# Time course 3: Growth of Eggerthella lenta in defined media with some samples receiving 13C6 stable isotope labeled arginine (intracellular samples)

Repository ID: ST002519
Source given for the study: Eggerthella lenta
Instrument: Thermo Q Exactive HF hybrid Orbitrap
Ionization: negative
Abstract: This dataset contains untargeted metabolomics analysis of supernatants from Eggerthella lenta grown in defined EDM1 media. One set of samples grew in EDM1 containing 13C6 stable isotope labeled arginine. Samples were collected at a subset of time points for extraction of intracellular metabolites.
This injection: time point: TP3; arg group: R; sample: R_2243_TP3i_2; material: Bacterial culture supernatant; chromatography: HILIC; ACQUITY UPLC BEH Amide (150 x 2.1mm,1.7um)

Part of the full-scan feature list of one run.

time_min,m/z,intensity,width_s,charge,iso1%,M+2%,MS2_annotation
8.13,113.926,1.8e5,12,-,-,-,
8.18,61.988,1.3e6,4,-,-,-,
8.18,99.926,3.3e5,16,-,-,-,
8.19,116.929,1.9e6,15,-,-,-,
8.19,187.942,1.9e6,6,-,-,-,
8.19,203.029,7.5e5,5,-,-,-,
8.19,200.974,4.9e5,4,-,-,-,
8.19,101.934,2.3e5,13,-,-,-,
8.20,118.051,1.3e7,4,1,5,1,C4H8NO3-
8.20,231.932,1.0e7,6,-,-,-,
8.20,232.931,1.1e6,6,1,17,1,
8.20,258.979,1.0e6,4,1,9,2,
8.20,259.091,9.9e5,4,1,8,-,
8.20,117.019,9.7e5,24,-,-,-,
8.20,186.038,9.1e5,6,1,6,-,
8.20,229.937,5.3e5,6,1,6,12,
8.20,290.021,3.6e5,4,-,-,-,
8.20,74.025,3.1e5,4,-,-,-,
8.20,337.034,2.9e5,4,1,14,22,
8.20,233.930,2.8e5,6,1,5,-,
8.20,217.976,2.3e5,6,-,-,-,
8.20,188.942,1.9e5,6,1,16,-,
8.20,302.021,1.9e5,4,1,13,-,
8.22,91.004,2.9e6,16,-,-,-,
8.22,116.035,7.2e5,24,-,-,-,
8.24,248.922,1.9e5,8,1,11,-,
8.28,61.988,1.1e6,4,-,-,-,
8.29,112.986,9.4e5,8,-,-,-,
8.33,146.966,1.8e6,18,-,-,-,
8.33,61.988,1.4e6,5,-,-,-,
8.34,134.895,2.4e5,21,-,-,-,
8.40,118.051,2.8e5,13,-,-,-,
8.40,89.024,1.8e5,32,-,-,-,
8.41,317.099,3.6e5,4,1,12,-,C12H17N2O8-
8.41,213.880,1.9e5,17,-,-,-,
8.46,112.986,1.1e6,14,-,-,-,
8.46,99.926,2.0e5,7,-,-,-,
8.46,129.976,1.9e5,15,-,-,-,
8.53,145.062,6.2e6,4,1,5,1,
8.53,91.004,2.9e6,6,-,-,-,
8.53,213.049,4.8e5,4,1,6,-,
8.53,313.113,3.5e5,3,1,9,-,
8.53,230.040,2.8e5,4,1,7,-,
8.53,99.926,2.1e5,4,-,-,-,
8.53,127.051,1.8e5,2,-,-,-,
8.56,96.970,2.0e5,3,-,-,-,
8.57,231.932,6.4e6,10,-,-,-,
8.57,61.988,1.4e6,16,-,-,-,
8.57,187.942,1.1e6,10,-,-,-,
8.57,232.931,6.1e5,10,1,21,-,
8.57,229.937,3.3e5,9,-,-,-,
8.59,104.035,8.4e6,4,1,3,1,C3H7NO3 [M-H]-
8.59,231.060,1.1e6,4,1,5,-,
8.59,343.995,1.0e6,4,1,11,1,
8.59,244.963,1.0e6,4,-,-,-,
8.59,189.013,7.1e5,6,-,-,-,
8.59,172.023,4.4e5,7,1,5,-,
8.59,186.958,3.3e5,5,-,-,-,
8.59,309.003,2.5e5,4,1,9,24,
8.59,261.990,2.2e5,4,-,-,-,
8.59,74.025,1.8e5,4,-,-,-,
8.64,91.004,2.5e6,6,-,-,-,
8.64,116.035,5.4e5,6,-,-,-,
8.66,112.986,8.5e5,9,-,-,-,
8.66,134.895,1.9e5,5,-,-,-,
8.69,118.051,2.0e5,13,-,-,-,
8.70,128.035,1.3e6,5,-,-,-,C5H6NO3-
8.70,117.019,9.2e5,9,-,-,-,
8.70,102.056,4.0e5,4,1,5,-,
8.70,231.024,2.6e5,4,-,-,-,
8.70,248.922,2.5e5,4,-,-,-,
8.70,183.971,2.4e5,3,-,-,-,
8.70,337.063,2.0e5,4,-,-,-,
8.70,214.033,1.9e5,4,-,-,-,
8.71,146.046,1.2e7,4,1,5,1,C5H8NO4-
8.71,61.988,1.2e6,5,-,-,-,
8.71,315.081,6.2e5,4,-,-,-,
8.71,245.971,5.2e5,4,-,-,-,
8.71,286.974,3.1e5,4,1,15,-,
8.73,91.004,2.9e6,3,-,-,-,
8.73,321.142,3.6e5,3,-,-,-,
8.75,128.035,7.3e5,2,-,-,-,C5H6NO3-
8.77,174.088,5.6e7,4,1,7,1,
8.77,131.083,2.4e7,3,1,0,-,C5H11N2O2-
8.77,349.184,1.0e7,5,1,13,2,C12H25N6O6-
8.77,132.086,1.3e6,3,1,6,-,
8.77,117.019,9.5e5,29,-,-,-,
8.77,175.086,4.7e5,4,1,7,-,
8.77,157.062,3.3e5,4,-,-,-,
8.77,212.013,2.2e5,8,-,-,-,
8.77,100.934,1.1e6,3,-,-,-,
8.79,174.129,3.3e5,6,1,13,-,
8.79,174.044,3.0e5,3,-,-,-,
8.81,91.004,3.0e6,10,-,-,-,
8.81,237.084,1.1e6,8,1,7,-,
8.81,371.166,9.2e5,7,-,-,-,
8.81,361.022,4.1e5,8,1,20,-,
8.81,274.014,3.2e5,8,-,-,-,
8.81,272.065,2.6e5,8,-,-,-,
8.81,578.200,1.9e5,6,1,17,23,
